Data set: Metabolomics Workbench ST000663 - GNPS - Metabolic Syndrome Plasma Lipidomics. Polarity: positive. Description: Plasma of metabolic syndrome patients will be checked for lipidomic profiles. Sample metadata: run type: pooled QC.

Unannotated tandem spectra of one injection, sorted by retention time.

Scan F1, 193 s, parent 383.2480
323.2250   999
341.2356   394
359.2463   43
383.2514   200

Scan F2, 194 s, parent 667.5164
184.0744   14
309.2097   184
323.2262   317
327.2142   55
341.2334   149
359.2470   28
383.2451   66
401.2617   23
607.4941   222
625.5120   22
667.5152   999

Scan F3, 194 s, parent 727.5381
309.2091   103
323.2239   89
327.2204   52
341.2337   47
383.2498   69
443.2654   256
607.4944   111
667.5146   999
727.5317   101

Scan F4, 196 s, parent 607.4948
219.1755   299
323.2234   999
323.2532   236
341.2344   433
527.4517   62
547.2495   84
572.1855   43
607.4930   575

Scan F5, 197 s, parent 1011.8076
667.5137   999
685.5338   64
727.5404   114
951.7798   74
1011.8066   895

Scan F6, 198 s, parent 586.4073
119.0842   200
289.2479   58
368.1992   65
435.3052   213
441.2088   64
466.2239   98
484.2383   50
569.3805   999
586.4059   404

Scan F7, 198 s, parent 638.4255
59.0633   402
197.0751   30
386.9509   78
390.9848   66
448.9401   20
448.9781   65
463.0154   18
464.0052   28
465.0004   166
465.9814   21
466.9775   78
483.0089   63
526.0142   44
527.0148   421
542.0455   65
543.0344   106
543.0497   202
545.0358   40
582.2399   31
603.0883   255
621.0882   84
638.4229   999

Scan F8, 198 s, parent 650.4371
184.0731   391
219.1766   24
398.9637   21
475.2492   35
487.2492   70
531.2943   25
534.3254   37
555.0592   38
590.1522   52
590.3429   136
615.0659   79
650.4316   999

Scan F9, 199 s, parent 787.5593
184.0710   212
309.2116   246
383.2519   105
397.2773   123
401.1897   113
401.2023   77
402.1903   118
402.2192   108
443.1734   65
443.2689   999
461.2834   165
475.2876   67
503.1797   121
535.9769   71
597.9665   75
598.0005   94
653.5029   282
667.4954   63
667.5140   215
667.5444   159
674.0540   133
727.2339   104
727.3405   83
727.5205   280
727.5471   125
727.5727   221
752.1209   84
787.5613   842

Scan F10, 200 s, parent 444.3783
59.0636   526
102.1283   27
197.9864   49
215.9706   39
217.9632   97
310.2129   224
323.2295   47
324.2296   213
342.2373   230
384.2459   172
399.2513   70
402.2560   106
436.2190   37
444.3750   999

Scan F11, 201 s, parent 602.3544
384.1880   47
482.2175   209
500.2240   107
602.3566   999

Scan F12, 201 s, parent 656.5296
184.0742   101
583.2316   22
583.2555   22
639.3176   397
639.4933   377
656.5239   999
